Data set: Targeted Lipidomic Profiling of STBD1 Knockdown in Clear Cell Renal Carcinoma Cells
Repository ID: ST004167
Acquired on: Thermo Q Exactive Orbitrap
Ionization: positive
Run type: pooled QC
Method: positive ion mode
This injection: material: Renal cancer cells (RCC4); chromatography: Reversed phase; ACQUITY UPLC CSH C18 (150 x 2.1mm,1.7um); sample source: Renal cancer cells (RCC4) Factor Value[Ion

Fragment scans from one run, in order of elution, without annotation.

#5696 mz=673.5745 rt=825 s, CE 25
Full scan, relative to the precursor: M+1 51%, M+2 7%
130.0216 1
177.0356 1
367.3239 1
508.3301 1
673.5737 100

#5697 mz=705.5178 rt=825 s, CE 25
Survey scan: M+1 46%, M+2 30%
80.9486 100
647.5599 18

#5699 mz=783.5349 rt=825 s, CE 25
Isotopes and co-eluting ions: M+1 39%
90.9770 16
90.9823 9
119.0966 8
134.1071 9
146.9819 17
184.0737 13
234.0513 8
363.2880 13
376.7956 8
443.2252 13
482.3912 9
516.3337 10
647.5601 100
774.6086 11

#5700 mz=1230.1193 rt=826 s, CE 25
97.0984 3
483.9432 4
549.1886 4
605.5491 53
647.5580 100
668.3835 4
753.6483 4

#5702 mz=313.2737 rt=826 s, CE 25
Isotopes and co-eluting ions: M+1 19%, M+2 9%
81.0708 27
85.1019 27
95.0860 35
187.9546 26
266.1991 21
313.2732 100

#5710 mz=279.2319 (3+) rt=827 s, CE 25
75.7724 7
79.0551 7
80.9486 100
81.0703 11
84.3186 7
93.0698 7
95.0859 23
95.9118 6
97.4808 17
98.6381 7
107.0859 10
109.1011 11
121.1015 11
123.1174 9
135.1169 11
136.7192 7
141.5170 9
149.0232 25
149.0966 11
161.1316 7
163.8208 9
220.9337 7
243.2118 12
261.2211 17
273.6699 8
279.2319 98
308.3218 7
660.3651 7

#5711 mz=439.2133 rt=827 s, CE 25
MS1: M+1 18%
88.1128 34
102.1283 100
205.9167 9
302.8016 10

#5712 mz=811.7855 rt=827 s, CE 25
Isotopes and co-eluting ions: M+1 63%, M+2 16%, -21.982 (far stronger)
146.9818 2
164.0089 2
184.0749 4
379.4483 2
404.6617 2
486.3153 2
488.5326 2
773.2424 2
811.7853 100

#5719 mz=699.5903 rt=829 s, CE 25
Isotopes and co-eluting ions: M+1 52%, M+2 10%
77.7283 3
77.7324 6
82.0418 2
97.4783 2
97.4841 7
102.6038 2
276.6865 2
356.4766 2
388.9784 2
699.5895 100

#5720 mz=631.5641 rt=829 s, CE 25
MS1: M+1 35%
89.9436 3
95.0638 3
133.0859 4
226.7655 3
266.7068 4
631.5635 100

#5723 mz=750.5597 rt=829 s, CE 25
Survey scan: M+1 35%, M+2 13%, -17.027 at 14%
88.1128 100
212.2070 3
292.7862 4
306.3152 4

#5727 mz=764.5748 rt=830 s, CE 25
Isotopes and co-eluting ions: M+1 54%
97.4830 4
102.1283 100

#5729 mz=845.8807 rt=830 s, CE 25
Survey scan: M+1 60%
93.9805 2
93.9872 6
184.0740 10
185.0772 1
242.7580 1
306.2795 21
306.3126 1
324.2897 9
522.5970 18
663.2675 1
705.2094 1
732.9052 1
838.7241 1
838.8799 1
845.8801 100

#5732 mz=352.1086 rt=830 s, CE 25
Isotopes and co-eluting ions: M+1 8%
102.1283 100

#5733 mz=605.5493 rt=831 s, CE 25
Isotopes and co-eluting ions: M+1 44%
78.0056 4
97.8973 3
112.1014 3
162.9809 4
246.1562 4
605.5482 100

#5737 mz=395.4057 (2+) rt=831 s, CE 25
97.4807 3
337.8502 10
358.3633 3
386.8922 85
387.3934 24
395.4056 100
522.5956 4
732.7456 4

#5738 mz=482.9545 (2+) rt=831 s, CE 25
91.7518 6
140.1436 61
426.3940 4
482.9543 36
825.7646 100
826.7668 28

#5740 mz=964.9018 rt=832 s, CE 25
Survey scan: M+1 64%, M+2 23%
84.0819 2
137.9988 2
140.1436 50
409.1425 2
825.7655 38
851.7828 4
964.9003 100

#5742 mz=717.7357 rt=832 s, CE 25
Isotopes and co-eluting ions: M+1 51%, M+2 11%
84.0817 3
125.1077 93
522.5978 4
593.6348 100
674.6877 6
717.7296 15

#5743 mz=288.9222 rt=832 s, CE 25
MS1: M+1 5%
75.5634 3
90.9773 100
96.4332 3
97.4803 11
220.9347 39

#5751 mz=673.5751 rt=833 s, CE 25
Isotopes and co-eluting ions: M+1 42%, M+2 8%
89.9546 7
157.1664 7
567.1710 8
673.5715 100

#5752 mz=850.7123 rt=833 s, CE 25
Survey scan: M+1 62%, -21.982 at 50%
118.1042 1
120.8707 1
143.1702 1
184.0735 10
259.0976 2
800.0848 1
850.7109 100

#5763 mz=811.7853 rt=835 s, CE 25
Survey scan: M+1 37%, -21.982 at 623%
146.9813 2
184.0733 2
314.2773 2
317.9127 2
538.9659 2
782.5079 2
811.7863 100

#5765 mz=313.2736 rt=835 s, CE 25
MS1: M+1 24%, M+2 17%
83.0858 28
149.1468 25
201.9019 26
271.2266 35
313.2729 100

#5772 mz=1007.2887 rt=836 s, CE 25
109.9656 75
137.0475 78
168.1419 81
210.8554 84
249.0725 86
316.9514 85
395.0461 100
424.2239 88
503.0375 87

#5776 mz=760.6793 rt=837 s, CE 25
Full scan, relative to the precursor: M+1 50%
86.0973 3
167.0561 4
184.0735 100
226.9531 4
299.0622 4
301.0602 4
760.6805 99

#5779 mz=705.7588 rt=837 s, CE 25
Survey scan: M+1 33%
122.9566 11
184.0746 15
184.1698 34
341.0649 9
456.2659 10
522.5955 32
705.7621 100

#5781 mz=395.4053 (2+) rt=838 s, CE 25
97.4809 8
123.0919 3
337.8503 7
338.3513 3
358.3624 4
386.8921 90
387.3938 27
395.4057 100
522.5988 5
732.7433 6

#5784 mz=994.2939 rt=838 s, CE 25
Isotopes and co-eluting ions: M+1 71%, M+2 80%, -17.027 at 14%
91.0579 36
109.9930 32
131.1591 32
179.8444 32
199.0274 29
202.7707 30
209.1409 33
225.0431 34
239.0948 55
287.7555 38
299.0618 100
355.0698 61
359.0268 54
429.0864 58
538.8007 32

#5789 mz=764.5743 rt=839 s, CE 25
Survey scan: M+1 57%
102.1283 100

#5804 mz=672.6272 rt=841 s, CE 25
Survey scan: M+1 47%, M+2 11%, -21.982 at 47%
168.1532 1
672.6271 100

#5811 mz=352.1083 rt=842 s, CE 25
78.9564 5
102.1283 100
105.0122 7
332.2355 5

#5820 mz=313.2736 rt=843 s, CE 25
95.0861 60
97.1017 54
109.1013 47
115.8846 33
137.1826 40
235.2076 39
258.9135 37
271.2267 100
286.0859 40
313.2730 100

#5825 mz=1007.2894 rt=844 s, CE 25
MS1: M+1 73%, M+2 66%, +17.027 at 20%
92.8738 99
182.2074 96
289.3203 88
363.7171 92
395.8601 100

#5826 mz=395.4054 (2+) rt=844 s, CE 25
97.4782 4
97.4854 7
337.8494 12
386.8921 95
387.3937 25
395.4055 100
522.5966 4
732.7404 4

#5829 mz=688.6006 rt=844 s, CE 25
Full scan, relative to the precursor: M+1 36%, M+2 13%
89.0603 10
117.8859 11
133.0868 11
399.6591 11
688.5994 100

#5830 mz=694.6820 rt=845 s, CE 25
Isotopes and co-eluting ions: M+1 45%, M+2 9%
252.2682 11
264.2687 100
282.2793 12
614.6216 5
632.6358 24

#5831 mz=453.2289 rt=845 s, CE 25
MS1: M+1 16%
102.1283 100
248.0068 3

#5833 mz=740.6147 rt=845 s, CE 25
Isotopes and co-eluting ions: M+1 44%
88.1126 4
91.0945 3
428.2501 4
672.6257 100

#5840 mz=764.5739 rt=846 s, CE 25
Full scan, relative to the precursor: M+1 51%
102.1283 100

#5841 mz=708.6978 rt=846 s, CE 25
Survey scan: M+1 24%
167.1437 74
186.7988 73
189.1676 77
407.1103 77
544.8679 82
551.8741 94
607.3922 100

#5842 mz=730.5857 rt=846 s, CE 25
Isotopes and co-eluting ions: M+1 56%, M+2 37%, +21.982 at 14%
80.9486 47
199.8888 5
208.9944 5
219.9016 5
312.3040 5
339.2857 4
342.3419 5
474.6652 5
485.8464 5
672.6263 100
675.0758 4

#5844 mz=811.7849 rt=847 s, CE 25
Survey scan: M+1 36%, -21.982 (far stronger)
171.1106 2
186.0725 2
665.6841 2
811.7849 100

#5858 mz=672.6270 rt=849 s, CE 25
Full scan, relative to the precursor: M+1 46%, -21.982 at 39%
168.1607 1
672.6268 100

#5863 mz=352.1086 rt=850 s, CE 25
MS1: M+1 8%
102.1283 100
144.8238 3
236.7978 5
245.2661 4

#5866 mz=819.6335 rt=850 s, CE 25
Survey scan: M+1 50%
184.0734 42
391.2819 38
463.3026 29
495.4446 25
517.4279 33
573.1317 20
589.4421 45
603.4617 26
617.4644 22
647.4823 100
661.4980 28
675.5129 32
801.7628 19

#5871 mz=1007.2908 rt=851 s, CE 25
109.9885 85
194.9174 88
230.1510 100
234.0282 91
715.6412 98
942.2584 97

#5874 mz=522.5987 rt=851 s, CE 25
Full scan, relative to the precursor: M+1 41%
90.1686 4
97.4802 4
141.7231 3
199.3264 3
223.5135 3
512.0938 3
522.5985 100

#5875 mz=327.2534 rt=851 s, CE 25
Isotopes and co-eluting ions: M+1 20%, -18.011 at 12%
80.9488 40
81.0703 40
89.0602 69
95.0861 72
97.1021 33
109.1013 100
113.0964 35
127.1118 95
133.0855 47
327.2523 79

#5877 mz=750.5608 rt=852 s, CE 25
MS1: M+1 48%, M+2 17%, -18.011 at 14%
86.1729 5
88.1128 100
95.7594 5
115.3316 5
150.7437 5
159.2339 5
209.6932 5
608.5700 6

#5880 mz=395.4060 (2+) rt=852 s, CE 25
97.4830 4
123.0920 4
337.8487 10
358.3625 3
386.8923 98
387.3939 29
395.4056 100
522.5983 5
732.7453 4
